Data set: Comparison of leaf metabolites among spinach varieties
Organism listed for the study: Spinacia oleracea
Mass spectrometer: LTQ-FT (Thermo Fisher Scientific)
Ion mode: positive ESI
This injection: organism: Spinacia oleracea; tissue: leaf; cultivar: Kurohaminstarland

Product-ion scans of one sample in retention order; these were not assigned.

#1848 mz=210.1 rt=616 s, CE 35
**small peaks** 175.1
**big peaks** 192.9

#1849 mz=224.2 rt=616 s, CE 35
**small peaks** 164.3,165.1,154.1,160.3,208.3,192.2
**mid-size peaks** 178.2,182.4,196.1,200.9,209.8
**big peaks** 207.3,183.1,206.5

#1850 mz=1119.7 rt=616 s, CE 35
**big peaks** 927.3

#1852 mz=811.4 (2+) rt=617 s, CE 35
**small peaks** 1164.6,1222.6,793.6,1066.5,723.5,666.9,1166.6
**mid-size peaks** 737.5,788.5,1165.5,666.2,722.8
**big peaks** 736.8,680.4

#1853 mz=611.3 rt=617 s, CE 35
**small peaks** 366.3,437.2,367.3,196.1,369.1
**mid-size peaks** 579.2,397.3,448.3,438.2,195.2
**big peaks** 450.3,399.3,449.2,398.2

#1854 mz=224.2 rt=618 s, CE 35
**small peaks** 165.2,209.6,200.7,204.3,194.3,180.3,168.2
**mid-size peaks** 178.2,196.3,206.1,208.1,188.3
**big peaks** 207.2,183.1

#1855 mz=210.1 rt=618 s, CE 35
**small peaks** 175.1
**big peaks** 192.9

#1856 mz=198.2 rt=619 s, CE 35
**small peaks** 107.3,81.3,95.3,121.2,93.3,69.3,114.2,100.3,128.3
**mid-size peaks** 152.1,180.3,97.3,83.3
**big peaks** 181.1

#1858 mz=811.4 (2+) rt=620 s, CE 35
**small peaks** 727.9,794.0,1166.5
**mid-size peaks** 737.4,1165.5,788.4,722.8,666.1,1222.5,681.1,1164.5,1066.4
**big peaks** 736.7,680.2

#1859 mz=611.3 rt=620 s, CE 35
**small peaks** 370.3,196.2,436.1
**mid-size peaks** 579.2,397.2,448.2,195.1,438.2,367.1,366.2
**big peaks** 450.1,399.2,449.2,398.2

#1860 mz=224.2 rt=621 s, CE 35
**small peaks** 215.4,200.9,180.1,93.4,174.2,190.3
**mid-size peaks** 178.2,165.1,121.4,208.1,206.2,196.1
**big peaks** 183.1,207.2

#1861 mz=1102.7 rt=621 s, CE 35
**small peaks** 833.3,744.8,487.4
**mid-size peaks** 486.3,647.4,1044.5,892.4,648.4,485.3,893.4,971.1
**big peaks** 666.4,665.2,1084.6

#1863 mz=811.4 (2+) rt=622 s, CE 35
**small peaks** 736.3,793.7,1164.5,1222.6,727.9,1066.4,1166.6
**mid-size peaks** 680.2,666.2,788.6,680.9,1165.5,723.0
**big peaks** 737.0

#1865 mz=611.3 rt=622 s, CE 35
**small peaks** 437.1,366.2,195.2,369.3
**mid-size peaks** 579.3,397.2,448.3,438.3,196.2,367.3
**big peaks** 450.2,399.3,449.2,398.2

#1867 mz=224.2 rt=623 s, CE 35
**small peaks** 164.8,167.5,215.1,196.1,209.9
**mid-size peaks** 183.1,178.3
**big peaks** 207.1

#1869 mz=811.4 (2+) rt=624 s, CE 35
**small peaks** 1164.5,1066.6,728.2,1166.5,1222.5
**mid-size peaks** 737.4,788.6,1165.6,666.5,681.0,723.1,793.6
**big peaks** 736.7,680.2

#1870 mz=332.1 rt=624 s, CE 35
**small peaks** 170.1,152.2
**big peaks** 314.1

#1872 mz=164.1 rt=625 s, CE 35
**small peaks** 116.2
**mid-size peaks** 118.2
**big peaks** 133.1

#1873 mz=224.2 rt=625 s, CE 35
**small peaks** 209.5,182.4,160.3,180.2,154.1
**mid-size peaks** 196.1,208.1,165.2,206.2,178.0
**big peaks** 207.2,183.2

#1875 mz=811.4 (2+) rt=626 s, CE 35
**small peaks** 793.5,1222.6,1066.4,723.5,665.8
**mid-size peaks** 736.3,788.5,1165.5,680.9,666.5,1164.5,722.7
**big peaks** 737.0,680.2

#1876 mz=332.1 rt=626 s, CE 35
**small peaks** 170.2,152.2
**big peaks** 314.1

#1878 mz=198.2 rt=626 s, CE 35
**mid-size peaks** 121.3,81.3,152.3,69.4,95.3,111.4,93.4,128.3,114.3
**big peaks** 181.1,97.3,180.2,83.2,107.2

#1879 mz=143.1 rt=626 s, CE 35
**small peaks** 102.2,97.2
**big peaks** 125.2

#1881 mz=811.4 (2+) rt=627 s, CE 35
**small peaks** 793.6,666.2,722.7,1164.5,1222.4,737.9,1223.6,1066.5,723.4
**mid-size peaks** 680.2,788.5,1165.5,680.9
**big peaks** 736.9

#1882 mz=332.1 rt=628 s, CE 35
**small peaks** 170.2,152.3
**big peaks** 314.2

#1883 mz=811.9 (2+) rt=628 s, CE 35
**small peaks** 789.5,1067.5,1223.5,738.5
**mid-size peaks** 681.0,680.3,788.8,666.6,723.2,1165.6,1166.5,794.1
**big peaks** 737.5,736.8

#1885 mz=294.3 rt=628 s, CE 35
**big peaks** 249.0

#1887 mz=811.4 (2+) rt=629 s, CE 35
**small peaks** 1164.5,1066.5,1166.6,723.4,1222.6,788.9,995.4
**mid-size peaks** 680.4,1165.5,722.6,788.2,793.5,666.1
**big peaks** 736.9

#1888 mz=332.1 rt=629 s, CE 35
**small peaks** 170.2,152.2
**big peaks** 314.1

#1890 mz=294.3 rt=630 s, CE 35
**small peaks** 248.5
**big peaks** 249.1

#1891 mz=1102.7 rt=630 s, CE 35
**small peaks** 620.5,607.5,988.4,971.5,893.6
**mid-size peaks** 648.4,1044.4,892.1,486.3,647.4,485.3
**big peaks** 666.2,665.2,1084.4

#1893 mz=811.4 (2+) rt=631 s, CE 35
**small peaks** 1164.6,1066.5,1222.5,728.2,1166.6
**mid-size peaks** 737.5,788.5,723.0,1165.5,666.2,793.6,681.1
**big peaks** 736.8,680.2

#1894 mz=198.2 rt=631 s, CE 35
**mid-size peaks** 81.3,95.3,111.3,128.2,93.2,114.2,100.2
**big peaks** 97.1,83.3,121.3,180.2,69.2,181.1,107.2

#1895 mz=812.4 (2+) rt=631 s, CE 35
**small peaks** 794.3,722.8,682.0
**mid-size peaks** 681.3,680.5,789.4,667.2,1167.6,723.8,1165.5,1166.6,795.0
**big peaks** 737.9,737.0

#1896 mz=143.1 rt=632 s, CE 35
**small peaks** 102.2,97.2,122.7
**big peaks** 125.1

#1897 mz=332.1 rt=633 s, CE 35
**small peaks** 170.2,152.2
**big peaks** 314.1

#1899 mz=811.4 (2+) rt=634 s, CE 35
**small peaks** 1222.6,1221.5,793.2,794.0,1065.4
**mid-size peaks** 680.5,736.3,679.8,788.2,1164.5,666.1,1165.5,722.7
**big peaks** 737.0

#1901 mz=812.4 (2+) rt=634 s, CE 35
**small peaks** 1224.5,1223.5
**mid-size peaks** 680.5,681.4,789.3,723.8,1167.5,1165.5,1166.5,666.5,667.4,794.7
**big peaks** 737.9,737.0

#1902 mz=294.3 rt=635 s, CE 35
**big peaks** 249.0

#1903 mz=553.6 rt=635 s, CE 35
**mid-size peaks** 481.1,473.8,510.9,539.3,489.0,481.9,538.4
**big peaks** 456.9,541.9,533.6,547.5,451.3,519.9,425.9

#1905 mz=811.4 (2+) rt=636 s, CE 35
**small peaks** 793.3,1066.4,1166.6,1065.4
**mid-size peaks** 737.4,788.5,666.3,1165.5,722.8,681.0,1164.7,1222.5
**big peaks** 736.7,680.2

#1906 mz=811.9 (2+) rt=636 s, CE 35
**small peaks** 794.4,1165.5,722.8,666.2,793.7,1164.5
**mid-size peaks** 680.9,737.9,789.0,680.1,1166.5,723.5,666.9
**big peaks** 737.1

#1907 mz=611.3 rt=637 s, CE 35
**small peaks** 195.1,367.3,196.2,236.1,366.2
**mid-size peaks** 579.3,397.3,448.3,438.2,437.2
**big peaks** 450.3,399.2,398.2,449.2

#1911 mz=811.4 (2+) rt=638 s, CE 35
**small peaks** 1222.6,667.0,793.8,728.2,1065.6
**mid-size peaks** 737.4,788.4,1165.6,666.2,681.0,722.8,1164.6
**big peaks** 736.8,680.2

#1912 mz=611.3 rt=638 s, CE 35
**small peaks** 366.2,369.2
**mid-size peaks** 397.3,448.2,195.2,438.2,367.2,196.2,437.1
**big peaks** 450.2,399.3,449.3,398.2,579.3

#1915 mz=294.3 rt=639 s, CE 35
**big peaks** 249.0

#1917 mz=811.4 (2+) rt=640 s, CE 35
**small peaks** 1164.5,1222.6,1066.4,793.2,794.0,1065.5
**mid-size peaks** 680.2,737.5,788.5,680.9,722.9,1165.5,666.1
**big peaks** 736.8

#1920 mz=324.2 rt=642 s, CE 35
**big peaks** 268.2

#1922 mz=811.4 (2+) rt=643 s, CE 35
**small peaks** 793.6,666.9,1066.6,728.0,1164.4
**mid-size peaks** 680.2,737.5,788.5,1165.5,723.0,681.1,666.2,1222.5
**big peaks** 736.7

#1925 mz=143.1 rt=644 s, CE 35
**small peaks** 102.3,115.2,122.7,97.2
**big peaks** 125.2

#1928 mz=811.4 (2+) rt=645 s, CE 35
**small peaks** 1164.5,1066.4,1222.5,1166.6,1065.4
**mid-size peaks** 737.5,788.5,1165.5,722.7,666.2,679.8,793.7
**big peaks** 736.7,680.5

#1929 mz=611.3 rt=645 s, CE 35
**small peaks** 367.2,366.3,437.2
**mid-size peaks** 397.3,579.4,448.2,578.8,438.2,195.2,370.3
**big peaks** 450.2,399.3,449.2,398.2

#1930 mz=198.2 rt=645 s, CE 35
**mid-size peaks** 69.4,95.2,128.3,100.2,114.3,163.3,111.3
**big peaks** 97.3,83.2,121.3,93.2,180.2,81.4,107.3

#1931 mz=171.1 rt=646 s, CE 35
**small peaks** 130.2
**mid-size peaks** 72.2,153.2
**big peaks** 89.2

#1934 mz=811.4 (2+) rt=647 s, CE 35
**small peaks** 794.1,1066.5,1222.5,793.2,1065.5
**mid-size peaks** 737.5,788.5,722.9,666.2,1165.5,1164.5,680.9
**big peaks** 736.7,680.2

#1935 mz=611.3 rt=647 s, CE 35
**small peaks** 366.4,438.2,370.2,367.3,369.3
**mid-size peaks** 579.4,397.2,448.2,195.1,578.5
**big peaks** 450.2,399.3,398.2,449.2

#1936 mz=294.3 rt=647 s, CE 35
**big peaks** 249.0

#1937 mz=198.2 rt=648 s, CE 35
**mid-size peaks** 93.3,95.2,114.2,100.3,111.3,128.3,163.3
**big peaks** 83.3,97.2,81.3,121.3,69.3,107.3,180.2

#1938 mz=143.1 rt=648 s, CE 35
**small peaks** 102.2,97.3,115.3,122.6
**big peaks** 125.2

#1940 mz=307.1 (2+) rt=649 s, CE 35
**small peaks** 299.2,485.1,356.2,381.1,289.4
**mid-size peaks** 242.9,269.6,538.1,409.1
**big peaks** 355.1,130.2,298.6,484.1,275.6

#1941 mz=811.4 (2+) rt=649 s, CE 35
**small peaks** 1066.5,728.1,1164.5,788.9
**mid-size peaks** 737.5,1165.5,666.2,722.8,788.3,681.1,1222.5,794.0
**big peaks** 736.7,680.3

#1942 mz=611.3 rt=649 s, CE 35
**small peaks** 196.2,368.2
**mid-size peaks** 579.2,397.2,448.4,438.2,195.3,437.1,367.2,366.2
**big peaks** 450.2,399.3,449.2,398.2

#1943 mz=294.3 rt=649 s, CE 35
**big peaks** 249.0

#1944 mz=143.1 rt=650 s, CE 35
**small peaks** 102.1,122.8,115.3,97.2
**big peaks** 125.2

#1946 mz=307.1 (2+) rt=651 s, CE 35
**small peaks** 356.2,381.0,485.1
**mid-size peaks** 275.7,269.7,242.7,538.1,409.2
**big peaks** 355.1,298.6,130.2,484.1

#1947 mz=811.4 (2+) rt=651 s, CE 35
**small peaks** 1066.5,1222.5,1166.5,665.8
**mid-size peaks** 737.5,788.5,1165.5,723.0,680.9,666.5,793.6,1164.5
**big peaks** 736.8,680.2

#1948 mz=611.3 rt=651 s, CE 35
**small peaks** 369.2,436.2,370.2,367.2,594.4
**mid-size peaks** 579.1,397.2,448.2,438.3,195.1
**big peaks** 450.2,399.2,449.2,398.2

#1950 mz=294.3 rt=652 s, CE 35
**big peaks** 249.1

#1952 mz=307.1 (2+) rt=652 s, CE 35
**small peaks** 299.2,356.1,381.1,485.1,243.2
**mid-size peaks** 269.6,242.6,538.0,409.1
**big peaks** 355.1,298.6,130.2,275.7,484.1

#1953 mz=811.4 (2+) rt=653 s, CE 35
**small peaks** 1222.5,1066.6,1166.6,665.7
**mid-size peaks** 737.4,788.5,680.9,1165.6,666.5,722.7,1164.8,793.6
**big peaks** 736.7,680.2

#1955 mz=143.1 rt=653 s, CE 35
**small peaks** 102.2,122.7,115.1,97.3
**big peaks** 125.2

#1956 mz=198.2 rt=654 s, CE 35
**mid-size peaks** 93.2,95.3,111.3,69.3,100.3,114.3,86.2,128.3
**big peaks** 97.2,83.2,107.2,121.3,180.2,81.2

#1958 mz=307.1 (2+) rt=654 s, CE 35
**small peaks** 356.2,381.0,260.8,485.0
**mid-size peaks** 269.6,242.6,538.1,409.1
**big peaks** 355.1,130.2,298.6,484.1,275.7

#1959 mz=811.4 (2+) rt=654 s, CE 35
**small peaks** 722.7,1164.6,793.7,789.0,1222.5,737.8,1066.5,1166.6
**mid-size peaks** 680.2,666.4,788.2,1165.6,681.0
**big peaks** 736.9

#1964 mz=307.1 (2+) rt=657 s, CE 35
**small peaks** 299.2,243.2,485.2,356.2
**mid-size peaks** 275.6,269.7,242.6,409.1,538.1
**big peaks** 355.1,130.2,298.6,484.1

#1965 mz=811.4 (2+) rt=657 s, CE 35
**small peaks** 1066.5,1222.5,1065.4,1166.6
**mid-size peaks** 737.5,788.5,1165.6,722.9,793.7,666.2,1164.7
**big peaks** 736.8,680.4

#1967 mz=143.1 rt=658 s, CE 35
**small peaks** 102.2,97.2
**big peaks** 125.1

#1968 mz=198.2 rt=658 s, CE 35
**mid-size peaks** 95.2,100.2,93.3,128.3,111.2,86.3,181.2
**big peaks** 97.3,83.3,180.1,121.3,107.2,81.3,69.4

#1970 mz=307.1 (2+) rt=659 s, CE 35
**small peaks** 409.1,356.1,270.3,231.2,380.9
**mid-size peaks** 275.7,242.7,269.6,538.2
**big peaks** 355.1,298.6,130.2,484.0

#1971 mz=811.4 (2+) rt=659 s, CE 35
**small peaks** 793.6,1222.5,1164.5,728.0,1066.4,1065.4
**mid-size peaks** 680.2,788.5,736.3,1165.5,666.2,722.7,681.0
**big peaks** 736.9

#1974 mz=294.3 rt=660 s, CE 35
**big peaks** 249.1

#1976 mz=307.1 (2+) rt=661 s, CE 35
**small peaks** 485.2,356.2,381.1
**mid-size peaks** 269.7,242.8,538.2,276.2,409.2
**big peaks** 355.1,130.2,298.7,484.0,275.5

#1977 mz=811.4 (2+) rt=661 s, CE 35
**small peaks** 1066.5,1222.5,1065.6,1221.6
**mid-size peaks** 737.5,788.5,1165.6,722.9,681.0,666.2,793.6,1164.5
**big peaks** 736.8,680.2

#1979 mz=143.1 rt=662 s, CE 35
**small peaks** 102.2,97.2,115.3
**big peaks** 125.2

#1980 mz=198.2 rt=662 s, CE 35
**mid-size peaks** 95.3,100.3,111.3,81.3,128.3,181.1,163.2
**big peaks** 83.2,97.2,180.1,69.3,107.3,121.2,93.3

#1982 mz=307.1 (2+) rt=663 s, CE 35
**small peaks** 299.2,381.0,356.1
**mid-size peaks** 275.6,269.6,242.7,538.1,409.0
**big peaks** 355.0,130.2,298.5,484.0

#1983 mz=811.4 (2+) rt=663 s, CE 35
**small peaks** 794.0,1164.7,793.4,1222.5,1066.5,1166.6
**mid-size peaks** 737.5,788.6,1165.6,722.9,666.3,681.0
**big peaks** 736.8,680.3

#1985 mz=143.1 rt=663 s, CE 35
**small peaks** 102.2,97.3
**big peaks** 125.2

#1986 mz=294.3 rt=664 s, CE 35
**big peaks** 249.0

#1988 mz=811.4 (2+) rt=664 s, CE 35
**small peaks** 793.8,1066.6,737.9,727.9,1222.6,1164.7,1166.5
**mid-size peaks** 680.2,681.0,1165.6,722.8,666.5,788.5
**big peaks** 736.9

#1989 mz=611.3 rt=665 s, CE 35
**small peaks** 366.3,438.1,436.3
**mid-size peaks** 579.1,397.1,448.2,195.1,369.0,370.1,367.3
**big peaks** 450.2,399.2,449.2,398.2
